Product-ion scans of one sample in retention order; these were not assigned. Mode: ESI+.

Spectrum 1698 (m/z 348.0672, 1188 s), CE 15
136.0599 6060; 136.0646 4993; 157.8965 3933
167.8273 4045; 204.8338 8789; 222.8397 6826
222.8460 3425; 248.8299 10000; 251.8228 5171
259.1740 4382; 266.8350 4158; 293.8330 4607
295.8538 5059; 323.8078 3708

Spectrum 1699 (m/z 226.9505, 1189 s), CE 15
128.9126 10000; 149.9064 3948; 192.9380 3948

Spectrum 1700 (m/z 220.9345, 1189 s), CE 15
132.9024 6816; 189.6159 10000

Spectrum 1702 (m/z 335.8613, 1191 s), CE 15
171.8559 10000; 172.0462 3645; 182.9258 4299
197.1015 2617; 204.8347 4111; 214.8727 2524
217.8633 5142; 224.9129 2710; 233.8368 4861
234.8439 3271; 244.0894 2617; 250.2766 2430
250.8328 2524; 279.8661 2524

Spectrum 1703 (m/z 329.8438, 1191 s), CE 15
184.8483 8462; 194.8709 7500; 199.8317 7690
200.8402 7690; 215.8515 5000; 230.8956 5386
232.8267 9287; 243.0926 7500; 249.8322 4614
271.8340 7114; 272.1519 5000; 287.8514 10000
293.8358 4614; 305.8703 8848

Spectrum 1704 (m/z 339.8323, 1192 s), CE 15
156.8600 6772; 165.0193 4158; 168.9276 3547
171.0843 3708; 172.8651 10000; 192.0444 9839
192.8802 4355; 207.8862 3872; 214.8247 4033
218.8676 7583; 227.8164 4033; 231.8387 4194
244.8481 3708; 260.8320 3872

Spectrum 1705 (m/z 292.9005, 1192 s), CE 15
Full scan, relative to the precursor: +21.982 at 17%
115.9491 4546; 172.8636 5820; 180.8925 4363
188.8770 4182; 191.8609 6909; 192.9567 3999
207.8797 4727; 209.8714 6362; 210.8810 3635
214.8287 3999; 227.8856 3818; 234.8293 10000
238.2196 5820; 258.8943 6909

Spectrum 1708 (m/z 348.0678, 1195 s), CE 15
119.0376 2368; 136.0606 10000; 138.9173 3027
155.0012 3093; 177.0921 3354; 202.8393 2500
204.8329 8667; 205.8347 2698; 232.8915 3354
242.8727 2434; 255.8484 2236; 266.8340 2500
302.8146 3486; 329.0992 2566

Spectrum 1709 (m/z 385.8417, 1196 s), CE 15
185.8913 3291; 204.8930 3796; 245.2481 4304
254.8556 4683; 256.8474 6421; 265.8112 10000
267.8128 3291; 282.7868 5947; 288.8049 3418
294.8448 3796; 327.8100 3796; 329.7977 3672
341.8341 5825; 352.1233 4050

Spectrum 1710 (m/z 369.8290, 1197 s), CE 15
132.9877 6240; 136.0616 6514; 142.9649 7427
168.9880 8838; 198.8696 9067; 213.8558 8604
238.8773 8604; 247.8358 6978; 250.7932 7441
261.8088 5581; 262.8478 6978; 313.8452 8838
333.3988 5581; 353.7861 10000

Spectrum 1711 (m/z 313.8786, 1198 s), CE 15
120.8837 5488; 168.9278 4827; 175.8284 4827
186.9223 5171; 187.8283 8315; 187.8319 5273
189.8287 9653; 191.8291 6880; 193.8934 7588
211.8736 6021; 250.8067 6377; 251.8395 10000
277.8704 5518; 280.8258 6724

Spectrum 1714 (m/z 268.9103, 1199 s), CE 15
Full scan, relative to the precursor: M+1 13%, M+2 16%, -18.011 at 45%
135.0015 9092; 140.9519 6074; 148.9893 5908
180.9160 7046; 191.8593 6362; 209.8756 10000
210.8781 9771; 212.8804 8408; 212.9491 8184
218.9386 7271; 226.9135 7046; 228.8915 9092
249.8700 8408; 253.8657 7271

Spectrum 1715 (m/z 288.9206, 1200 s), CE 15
138.9147 4375; 168.8792 3958; 171.8569 10000
185.8824 6040; 187.1878 5835; 210.8770 6665
211.8719 5767; 214.8894 8125; 228.0705 7710
229.0186 4375; 236.8267 5210; 239.8874 5996
247.8943 4583; 254.8672 8960

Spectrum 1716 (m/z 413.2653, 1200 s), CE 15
184.9575 8398; 204.8288 8354; 238.0089 6802
240.8667 7798; 260.8638 6001; 265.7976 8599
265.8113 6602; 278.8301 7202; 283.7954 10000
283.8198 6646; 302.1491 6602; 323.7999 6201
336.7303 6602; 369.7814 6001

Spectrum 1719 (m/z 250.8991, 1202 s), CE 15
108.1084 2856; 109.0283 3411; 121.1482 10000
131.8615 3286; 132.9067 6099; 138.9455 3857
148.9087 2428; 167.9187 5430; 178.9120 2715
180.8337 3142; 188.8766 3286; 188.9672 3572
192.8807 3286; 201.9234 2571

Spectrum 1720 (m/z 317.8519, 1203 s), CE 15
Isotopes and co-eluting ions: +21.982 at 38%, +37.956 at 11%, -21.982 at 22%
128.8719 3552; 180.8924 3157; 209.8729 4211
213.8814 3816; 231.8309 4343; 232.8312 3157
237.8199 3684; 254.8778 4736; 260.8497 3684
264.8759 4473; 268.8419 7500; 281.0023 4604
300.8353 4736; 311.0807 10000

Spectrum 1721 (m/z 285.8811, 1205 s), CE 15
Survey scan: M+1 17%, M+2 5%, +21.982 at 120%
144.8667 1013; 158.0162 1198; 180.8748 911
183.1204 783; 192.8743 4468; 193.8731 829
193.8854 829; 209.8705 10000; 209.8781 5435
210.8759 783; 224.1375 967; 227.8873 2395
238.9718 1611; 278.7344 1198

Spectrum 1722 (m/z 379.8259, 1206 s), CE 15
172.8935 4163; 242.0620 2849; 245.8169 2347
245.8272 10000; 246.8548 2629; 247.0449 2739
256.8447 3176; 264.8320 2739; 271.7807 5146
293.8587 2410; 317.8114 5479; 317.8595 4492
320.7358 2629; 368.4209 2849

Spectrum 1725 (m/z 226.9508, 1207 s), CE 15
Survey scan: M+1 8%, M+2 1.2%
149.9042 10000; 156.8911 5771; 168.8823 9229
190.8477 6538

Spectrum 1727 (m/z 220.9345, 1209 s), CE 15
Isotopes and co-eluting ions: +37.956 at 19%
150.0474 5928; 159.0536 6294; 166.9169 6162
180.9153 10000; 188.8530 5557

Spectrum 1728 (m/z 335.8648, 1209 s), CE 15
162.9092 3530; 165.0361 5200; 201.0021 4116
206.8989 6997; 212.8727 3704; 214.9214 3977
220.8898 5898; 224.9124 10000; 244.8450 4253
248.8795 5898; 261.8000 3567; 268.8557 3704
289.8501 4663; 300.8130 5352

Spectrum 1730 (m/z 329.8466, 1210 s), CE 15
187.8303 2522; 187.9528 3479; 209.8567 2695
232.8178 2410; 233.2451 2610; 248.8312 2610
249.8283 10000; 259.9292 2783; 270.8455 6216
272.8430 3391; 287.8505 2869; 288.8504 3826
289.8450 2957; 291.8666 3826

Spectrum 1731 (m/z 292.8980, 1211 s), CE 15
110.9537 6250; 113.8711 8501; 128.8715 6499
134.9050 10000; 146.9625 9751; 150.9159 5752
182.9258 5752; 196.8512 8750; 206.9035 10000
209.8703 8999; 224.1466 7749; 224.9161 7002
233.8297 7500; 273.8854 8252

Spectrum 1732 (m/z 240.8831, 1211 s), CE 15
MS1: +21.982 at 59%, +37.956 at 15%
139.8670 4287; 150.9120 4600; 156.8928 8931
172.8619 4871; 177.9067 3789; 180.9189 10000
196.9390 5684; 198.9338 5410; 219.9384 8931

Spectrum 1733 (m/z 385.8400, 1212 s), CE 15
113.9083 2898; 121.0870 2299; 136.9052 4597
196.9390 3298; 224.9018 3247; 224.9091 2350
251.8430 3596; 256.8486 5298; 264.8021 10000
271.8393 3796; 277.8383 2698; 323.8247 2703
339.7984 2399; 371.8058 5366

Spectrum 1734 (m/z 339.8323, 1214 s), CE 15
108.0401 4097; 132.8896 7290; 150.9151 3958
171.8604 4583; 172.8592 7710; 204.8532 6040
204.9095 5000; 209.8698 6040; 219.2104 8125
241.0825 7500; 256.8480 4375; 256.8845 4167
281.1741 5210; 304.8503 10000

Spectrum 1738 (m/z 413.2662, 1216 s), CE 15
204.8302 4060; 238.8966 4258; 250.8364 3665
274.1144 2871; 290.2322 2773; 304.7667 3069
307.8008 2971; 329.8095 4556; 356.8100 3464
357.7727 2971; 357.8013 3267; 376.7906 10000
390.7814 3069; 413.2600 3320

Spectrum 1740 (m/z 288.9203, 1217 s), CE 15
128.8740 4644; 170.8185 5000; 194.8679 6191
201.8893 3928; 210.8726 9165; 211.8727 7021
212.8661 4048; 220.8091 5713; 229.8735 10000
232.8414 4404; 232.9053 4241; 240.8362 3809
241.9433 4167; 267.8484 3809

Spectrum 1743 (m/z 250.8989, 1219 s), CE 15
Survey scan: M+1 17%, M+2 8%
119.0330 4868; 132.9045 10000; 133.0785 2197
133.9094 6187; 135.0822 2236; 135.9153 2896
150.1020 3027; 151.9214 9341; 169.9210 1974
172.2034 2236; 173.8813 4080; 174.1820 5791
178.9050 4080; 192.8718 3157

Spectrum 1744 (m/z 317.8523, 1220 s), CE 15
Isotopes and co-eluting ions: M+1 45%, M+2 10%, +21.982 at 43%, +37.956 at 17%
120.0023 8462; 127.8612 4971; 158.8864 4807
171.8676 4231; 180.9006 5962; 191.8252 5771
193.8483 4038; 197.8464 4231; 217.9033 5000
228.9096 6538; 232.8326 5386; 233.8403 7114
254.8416 4807; 276.9084 10000

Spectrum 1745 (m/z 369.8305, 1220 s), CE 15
141.9683 6465; 160.0378 7876; 178.9752 6465
190.8513 6665; 197.8947 6060; 230.8872 7271
234.8828 9697; 239.8842 5859; 248.8847 7070
249.8365 10000; 249.8459 5757; 280.9655 5049
282.8038 5654; 286.7831 6870

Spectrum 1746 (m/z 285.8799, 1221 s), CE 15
128.9535 776; 129.9020 611; 132.9650 1434
138.9121 658; 192.8656 870; 202.8462 964
209.8694 4165; 209.8750 10000; 210.8842 940
212.8718 795; 227.8825 3408; 229.8721 1187
250.9000 2374; 268.8665 588

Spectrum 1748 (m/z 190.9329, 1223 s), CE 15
110.1015 8521; 132.9044 10000

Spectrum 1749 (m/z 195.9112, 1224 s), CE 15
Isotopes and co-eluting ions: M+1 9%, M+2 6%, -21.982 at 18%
102.0123 10000

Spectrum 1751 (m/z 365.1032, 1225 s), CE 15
149.9091 2159; 199.8442 1920; 203.0517 2881
203.9628 1680; 217.0637 1760; 244.8549 1760
248.8244 2159; 269.9272 3679; 285.7923 1600
289.8362 10000; 295.8214 2240; 301.8438 2253
309.7998 1760; 348.7517 1840

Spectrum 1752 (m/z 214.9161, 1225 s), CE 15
126.0053 10000; 187.0721 9375

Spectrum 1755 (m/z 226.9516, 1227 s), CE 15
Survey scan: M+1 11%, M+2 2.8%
114.0250 3750; 118.0875 10000; 132.9071 9248
135.8687 5000; 140.9260 6250; 149.9095 3750
151.0338 4250; 156.8929 7500; 219.1726 3750

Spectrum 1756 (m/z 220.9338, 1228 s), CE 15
102.0377 2908; 129.8702 2820; 133.0142 1794
133.9119 3206; 151.9249 1923; 173.9324 5000
178.9111 10000

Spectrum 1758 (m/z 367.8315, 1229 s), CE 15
119.0615 5000; 136.0661 10000; 146.9270 4524
189.8485 5713; 192.0611 5479; 209.8751 5000
238.8864 4727; 265.7970 7856; 284.8766 5000
310.8946 5479; 319.8636 6665; 331.8046 6191
332.7922 5479; 350.8875 7383

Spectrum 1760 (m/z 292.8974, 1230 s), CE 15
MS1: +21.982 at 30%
128.0627 4729; 150.9792 4460; 161.1356 5674
173.8668 10000; 205.8310 4729; 207.8737 7295
209.8729 9326; 216.8739 4460; 227.8843 4324
232.8515 7568; 233.8357 8516; 252.8332 4324
279.0637 9458; 288.8264 5000

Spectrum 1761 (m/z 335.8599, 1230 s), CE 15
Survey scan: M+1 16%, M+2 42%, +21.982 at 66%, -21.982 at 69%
110.9929 3481; 125.8885 3481; 163.9128 3352
171.8563 5674; 203.8408 3093; 206.9019 3684
211.2306 4382; 211.8487 6831; 218.8675 3223
224.2612 3608; 224.9135 9150; 233.8616 10000
235.8262 7476; 277.7946 3738

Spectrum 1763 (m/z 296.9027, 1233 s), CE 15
171.8552 3574; 171.8606 3840; 173.8561 6426
173.8697 4016; 188.8559 3882; 189.8573 4216
189.8689 3994; 192.8382 3882; 207.8798 6963
209.8717 10000; 211.8457 4419; 211.8913 3213
227.8794 5889; 234.8634 3213

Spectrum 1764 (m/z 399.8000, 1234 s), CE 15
214.9176 10000; 219.8929 4431; 248.8898 3296
255.8423 3635; 265.8062 3938; 272.8913 3296
274.8327 3977; 280.8028 3523; 283.8376 4204
294.8817 4092; 295.8003 3523; 341.8297 3523
342.7942 3977; 367.8305 3635

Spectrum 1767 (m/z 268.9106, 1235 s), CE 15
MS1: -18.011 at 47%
117.0577 5273; 122.9449 3132; 147.0148 4285
160.9172 2637; 180.9477 3296; 182.9212 2637
190.8385 4451; 194.8934 9727; 209.8696 10000
210.8842 5112; 212.8852 2966; 233.8575 4617
236.8626 2803; 252.9472 4617

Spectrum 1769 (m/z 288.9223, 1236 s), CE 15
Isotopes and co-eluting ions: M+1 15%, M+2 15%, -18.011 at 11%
138.1381 4768; 141.9137 4153; 148.0024 4153
151.1481 4768; 158.9224 3999; 173.0497 7690
192.8674 6924; 209.8761 4307; 210.8461 6001
210.8718 4922; 212.8703 10000; 228.9161 4768
232.8333 4849; 247.9803 6768

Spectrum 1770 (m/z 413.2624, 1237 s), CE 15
186.9115 5068; 188.8621 4929; 208.9337 4084
243.7628 8730; 258.8773 4929; 273.1386 4226
293.0275 7607; 309.8036 4084; 354.8138 5210
357.8091 4165; 373.7990 5210; 387.8689 6899
398.7107 4788; 413.2645 10000

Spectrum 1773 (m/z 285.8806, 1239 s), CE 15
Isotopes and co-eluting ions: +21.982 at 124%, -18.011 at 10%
132.9031 1770; 142.8728 866; 192.8706 863
208.8900 942; 209.8729 10000; 209.8823 1478
210.8704 810; 210.8806 960; 211.8753 998
227.8854 2434; 229.8764 1525; 229.8825 1230
250.9004 1958; 253.8495 960

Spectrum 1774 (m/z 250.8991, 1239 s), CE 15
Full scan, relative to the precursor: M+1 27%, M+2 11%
122.9963 2983; 132.9045 4509; 133.9131 5791
133.9244 3157; 138.9616 3508; 149.9046 2632
151.9043 5264; 151.9207 4211; 167.0708 2808
178.0802 10000; 190.8736 3677; 206.8562 2983
206.9136 3508; 214.9354 2632

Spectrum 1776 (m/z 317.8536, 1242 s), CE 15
125.9801 6216; 150.9160 6484; 151.0757 8921
173.9901 8882; 174.0147 9731; 174.8419 9731
195.8211 6216; 211.8502 7837; 211.8626 6758
215.8284 6758; 220.8830 6216; 226.9016 10000
250.8418 7837; 301.8091 7295

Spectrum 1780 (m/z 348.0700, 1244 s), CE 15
136.0605 4375; 136.1177 1738; 137.0694 1794
172.8596 2131; 204.8336 10000; 204.8405 2115
211.8595 1963; 222.8494 1459; 248.8270 4109
248.8344 1866; 262.9275 1794; 287.8578 2356
292.7982 1851; 309.7892 1515

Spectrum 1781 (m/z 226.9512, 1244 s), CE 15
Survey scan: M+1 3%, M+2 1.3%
100.9731 3784; 112.8986 4055; 132.1197 4280
132.9046 10000; 150.9147 4866; 167.9140 5137
183.0387 7568; 190.9288 8110

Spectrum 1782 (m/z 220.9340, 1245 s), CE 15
120.9511 6758; 133.9118 10000; 153.9113 5674
209.0116 5674

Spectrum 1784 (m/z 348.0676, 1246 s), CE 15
117.9674 2515; 136.0597 8208; 136.0649 2839
156.8866 4648; 171.8570 3506; 199.8313 3125
202.8339 3052; 204.8295 3696; 204.8344 10000
248.8270 2744; 249.8338 2590; 251.8326 2971
270.8461 3352; 277.8620 2744

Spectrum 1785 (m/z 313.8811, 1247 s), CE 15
109.9707 3242; 112.9656 10000; 141.0657 5137
173.8738 3242; 177.9967 3108; 189.8317 9189
189.8498 5674; 193.8696 2837; 211.8569 3647
212.8853 2703; 225.8481 3242; 233.8819 2837
234.8468 4189; 254.8659 3647

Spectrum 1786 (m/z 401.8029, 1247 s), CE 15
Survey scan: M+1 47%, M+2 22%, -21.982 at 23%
153.9037 3857; 203.1098 8286; 250.8418 7427
254.8439 4714; 262.8336 5288; 266.8135 4143
272.8573 4856; 286.8788 4285; 291.7811 4714
306.7757 5571; 326.8036 10000; 337.7761 4285
348.7317 5142; 356.7825 4429

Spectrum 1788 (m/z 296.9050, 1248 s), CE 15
146.8666 1063; 171.8585 10000; 172.8700 1731
187.8519 1154; 189.8679 3174; 192.8704 1813
207.8783 1195; 209.8763 1614; 211.8732 1608
219.8948 1483; 233.8531 989; 236.8504 1071
237.8714 1113; 277.2899 1483

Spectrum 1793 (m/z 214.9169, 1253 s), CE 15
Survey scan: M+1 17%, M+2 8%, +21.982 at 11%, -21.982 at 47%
111.9122 8750; 149.9108 10000; 179.5399 10000

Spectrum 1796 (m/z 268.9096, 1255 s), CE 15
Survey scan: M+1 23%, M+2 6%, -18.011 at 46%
164.8788 7271; 169.1098 10000; 178.9029 7500
185.0854 8862; 185.8943 7500; 194.8673 7954
201.8407 6816; 202.9305 6138; 209.8730 8862
210.8800 8184; 212.8777 8071; 226.8938 7271
232.1903 6362; 250.9138 6138

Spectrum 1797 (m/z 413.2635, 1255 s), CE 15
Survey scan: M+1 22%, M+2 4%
132.9651 8252; 210.9033 4753; 255.0894 4602
264.7990 8730; 265.8031 5713; 277.7765 4126
314.2674 10000; 322.8449 4285; 327.8119 4285
335.8057 4285; 355.8066 8413; 357.8841 5078
395.7822 6509; 413.2656 4541

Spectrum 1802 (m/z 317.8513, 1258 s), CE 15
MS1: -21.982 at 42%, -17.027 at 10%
153.8660 4727; 171.8599 4363; 199.8853 5635
209.8732 4182; 212.8331 6909; 217.8563 4363
228.8946 5820; 231.8453 6182; 233.8423 5273
234.8681 10000; 257.8506 4182; 277.8208 4546
298.0441 4910; 307.8516 4363

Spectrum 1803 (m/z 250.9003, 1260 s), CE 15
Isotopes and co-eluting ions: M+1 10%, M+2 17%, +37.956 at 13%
116.9293 10000; 119.0352 8750; 132.9019 7808
137.8704 6250; 171.9521 6250; 176.8842 7915
179.9088 7915; 220.9254 6250; 249.1174 6665

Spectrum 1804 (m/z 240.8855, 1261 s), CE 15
133.9117 10000; 149.0725 7144; 194.9168 7144
207.0598 6431

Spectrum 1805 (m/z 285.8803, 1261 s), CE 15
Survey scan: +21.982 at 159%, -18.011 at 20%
130.8740 771; 150.9172 675; 159.8749 643
208.8873 836; 209.8745 10000; 210.8651 643
210.8763 2412; 211.8702 2058; 212.8740 2379
225.8295 740; 227.8837 3792; 245.8985 1158
248.8276 739; 251.8938 1029

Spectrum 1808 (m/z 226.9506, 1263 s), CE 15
155.8898 8398; 157.0890 4473; 187.9979 10000
192.9778 4736; 218.0071 3948; 218.0404 8687

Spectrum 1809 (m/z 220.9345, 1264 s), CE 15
113.9092 6152; 132.9000 1508; 132.9048 3416
133.9108 10000; 142.0121 2922; 150.9119 6460
150.9171 1816; 151.9231 8770; 207.1128 2307

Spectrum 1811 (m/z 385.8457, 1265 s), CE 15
136.0618 5640; 153.9936 5859; 187.8316 6665
196.8989 5640; 204.8321 5640; 248.8794 5898
248.9367 6411; 250.0979 6411; 251.9449 5640
259.2277 8716; 278.8008 7690; 294.8597 5640
322.8329 10000; 327.8035 5898

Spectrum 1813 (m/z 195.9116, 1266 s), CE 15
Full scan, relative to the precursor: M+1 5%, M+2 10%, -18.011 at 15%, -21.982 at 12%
140.9061 2727; 142.8377 1948; 151.0338 4155
155.8679 10000; 180.8512 2338; 183.9634 3247

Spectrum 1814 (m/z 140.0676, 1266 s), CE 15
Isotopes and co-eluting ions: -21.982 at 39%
100.9561 10000; 128.7636 6089

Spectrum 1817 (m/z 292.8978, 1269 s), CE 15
107.0863 6001; 119.0739 7959; 120.9520 5430
121.0640 7998; 124.9029 5430; 171.8118 6001
188.8743 9712; 206.9017 7144; 211.8857 7998
215.8711 5430; 216.8562 4570; 233.8363 5142
250.2225 10000; 255.8826 8857

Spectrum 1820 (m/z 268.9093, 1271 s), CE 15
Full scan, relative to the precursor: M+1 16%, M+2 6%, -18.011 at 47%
102.8491 7690; 127.8857 3589; 181.9562 4744
189.8605 4231; 192.8718 9487; 202.8541 5127
203.9971 4102; 210.8833 10000; 211.8621 5386
212.8745 3718; 214.1748 5513; 229.8954 3975
233.8539 3845; 252.9556 4871

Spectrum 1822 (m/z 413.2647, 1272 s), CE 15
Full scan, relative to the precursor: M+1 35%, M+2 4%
118.9724 9502; 133.9016 3750; 162.9379 3250
175.1133 3374; 189.8454 3875; 216.8818 3625
232.8981 3999; 244.7736 4624; 263.7983 3750
265.8052 10000; 279.8454 3750; 324.8326 3625
338.4066 8252; 413.2709 6377

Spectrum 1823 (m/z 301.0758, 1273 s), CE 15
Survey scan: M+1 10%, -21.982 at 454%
144.8670 5713; 159.1209 9644; 173.8551 5356
184.9122 8213; 209.8700 5894; 212.8916 5342
213.8842 6069; 216.8642 5894; 221.8899 5181
223.1640 10000; 227.1904 5537; 248.8299 7856
258.9034 5181; 260.9407 4465

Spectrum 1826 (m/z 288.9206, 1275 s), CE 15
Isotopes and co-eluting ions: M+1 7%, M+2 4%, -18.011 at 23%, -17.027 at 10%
112.8997 3855; 128.8755 3438; 147.9996 2917
179.8504 3750; 185.8957 2812; 193.8883 3333
206.9356 2500; 207.1525 3438; 210.8751 4524
210.8807 3394; 211.8716 4185; 212.8710 10000
229.8695 3723; 253.8252 2605

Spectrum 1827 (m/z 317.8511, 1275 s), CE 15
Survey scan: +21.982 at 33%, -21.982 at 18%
132.9025 5557; 147.9146 5112; 173.9412 5332
197.8171 5557; 205.0123 6221; 209.8717 8887
213.8174 6001; 227.8853 7998; 232.8748 9331
256.8736 5332; 258.8415 6221; 265.1884 6890
277.3058 10000; 284.7947 5776

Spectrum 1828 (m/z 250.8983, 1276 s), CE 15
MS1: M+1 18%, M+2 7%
128.8986 7217; 133.9104 6816; 138.9868 9224
149.9097 6016; 150.9264 5415; 151.9727 5815
178.9449 7417; 191.9351 4595; 193.9176 7017
194.9108 10000; 206.8599 7217; 209.0788 5215
216.8954 8018; 218.9113 6816

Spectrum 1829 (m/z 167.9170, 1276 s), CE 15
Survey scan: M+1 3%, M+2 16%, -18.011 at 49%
132.9026 10000

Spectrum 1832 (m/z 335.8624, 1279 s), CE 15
132.9036 2812; 152.9076 3333; 168.9239 4062
172.8883 3958; 180.9072 2913; 186.9148 3333
191.9108 3125; 204.8345 3645; 221.9096 4167
224.9140 10000; 254.8418 3323; 286.7874 3750
317.8576 3333; 321.8365 3855

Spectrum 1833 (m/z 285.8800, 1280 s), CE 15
128.8723 3882; 146.9135 1359; 158.0695 1353
162.9398 1505; 164.9388 1359; 192.8663 1359
198.9561 1359; 207.8768 1116; 209.8737 10000
210.8747 2637; 211.8750 1262; 212.8805 1796
227.8809 3203; 250.8925 1699

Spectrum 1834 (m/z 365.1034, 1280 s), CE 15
149.0680 3013; 176.8936 2751; 193.0205 3494
203.0524 2751; 217.8663 3013; 229.8466 3494
233.8605 4216; 255.9427 3855; 260.8324 2771
264.8649 3013; 286.8463 3132; 289.8339 3013
297.8492 10000; 328.8147 3132

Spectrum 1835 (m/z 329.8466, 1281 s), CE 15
214.8668 4478; 217.8438 4866; 217.8631 5879
232.8245 5459; 238.8797 4751; 250.8266 5596
268.8510 6719; 269.8425 5386; 270.8453 4199
287.8541 10000; 288.8542 6997; 289.8487 4199
290.8653 5737; 292.8130 5039

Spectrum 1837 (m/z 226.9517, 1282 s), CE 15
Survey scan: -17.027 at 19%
128.8964 2084; 132.9095 2729; 149.9076 3962
155.0596 2084; 167.8757 2222; 167.9186 5137
169.8688 2084; 169.9320 3057; 174.8965 3611
178.9050 2467; 181.8521 5835; 181.8783 10000
206.9042 3889; 206.9683 2361

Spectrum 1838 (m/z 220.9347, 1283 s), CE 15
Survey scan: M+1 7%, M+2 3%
117.0596 3318; 129.0651 3708; 130.9068 5469
133.9100 10000; 133.9138 6597; 137.9376 9565
141.9179 3318; 145.1372 2930; 148.9171 2734
149.1095 4294; 212.7690 2734

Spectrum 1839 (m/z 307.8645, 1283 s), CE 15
140.9581 693; 160.0627 396; 192.8722 1334
209.8726 10000; 210.8677 579; 210.8744 563
210.8842 412; 211.8724 670; 227.8826 2563
228.8861 485; 229.8891 525; 245.8955 1262
250.8979 1530; 276.9067 435

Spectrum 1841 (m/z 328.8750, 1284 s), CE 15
132.9029 4731; 178.0726 3333; 193.8231 3928
204.8471 3333; 241.9294 5117; 250.8357 4048
251.8329 5835; 252.8420 4048; 264.8232 3096
269.1256 5117; 269.8355 4182; 269.8418 4329
279.0026 2976; 287.8538 10000

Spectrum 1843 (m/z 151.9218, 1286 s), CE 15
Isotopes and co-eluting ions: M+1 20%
100.1274 10000; 106.9313 4412; 127.0560 6763
128.7990 5586

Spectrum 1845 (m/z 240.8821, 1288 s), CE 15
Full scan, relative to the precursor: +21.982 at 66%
123.1155 7778; 143.4697 7778; 150.9145 8335
232.9349 10000

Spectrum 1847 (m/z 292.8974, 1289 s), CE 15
116.9296 5000; 150.9140 3667; 154.9171 5669
167.2048 3833; 169.8607 4333; 178.9109 10000
192.9778 6167; 201.8862 7500; 209.1296 3999
227.8821 5669; 233.8163 5669; 242.8786 4333
255.8754 5166; 256.8657 3667

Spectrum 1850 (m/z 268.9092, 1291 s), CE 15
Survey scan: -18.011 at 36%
122.9486 4570; 128.8691 4309; 136.0639 5874
149.9158 3655; 171.8530 4438; 176.8838 4309
188.8620 4438; 192.8734 9141; 208.8768 3525
209.8804 4570; 210.8802 10000; 210.8885 4229
211.8756 5615; 212.8748 5181

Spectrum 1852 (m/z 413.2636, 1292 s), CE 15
250.8248 8911; 256.8472 5454; 257.8599 9092
259.8742 6548; 270.2911 10000; 276.7610 5093
278.8428 5820; 282.7728 6362; 290.7759 8184
302.8164 6729; 310.8062 6362; 341.2760 7817
350.2720 7456; 373.8185 7339

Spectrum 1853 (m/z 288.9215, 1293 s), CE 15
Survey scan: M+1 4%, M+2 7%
112.9019 10000; 128.8746 5713; 142.8839 4812
152.9078 4644; 176.8750 5181; 177.9072 8037
183.0715 5181; 190.0683 5713; 192.8699 6069
193.8688 6963; 194.8648 4644; 198.9310 4822
202.8687 5713; 211.8635 5430

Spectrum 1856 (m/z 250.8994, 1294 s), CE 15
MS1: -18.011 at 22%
133.9117 3782; 151.9204 4846; 154.8982 3088
158.9280 5737; 161.9175 4558; 165.9132 5586
171.8519 3516; 172.8631 6914; 178.0758 4119
179.0571 4104; 182.8821 10000; 188.1669 3088
189.9080 3677; 218.8125 3381

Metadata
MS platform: Waters SYNAPT G2-S
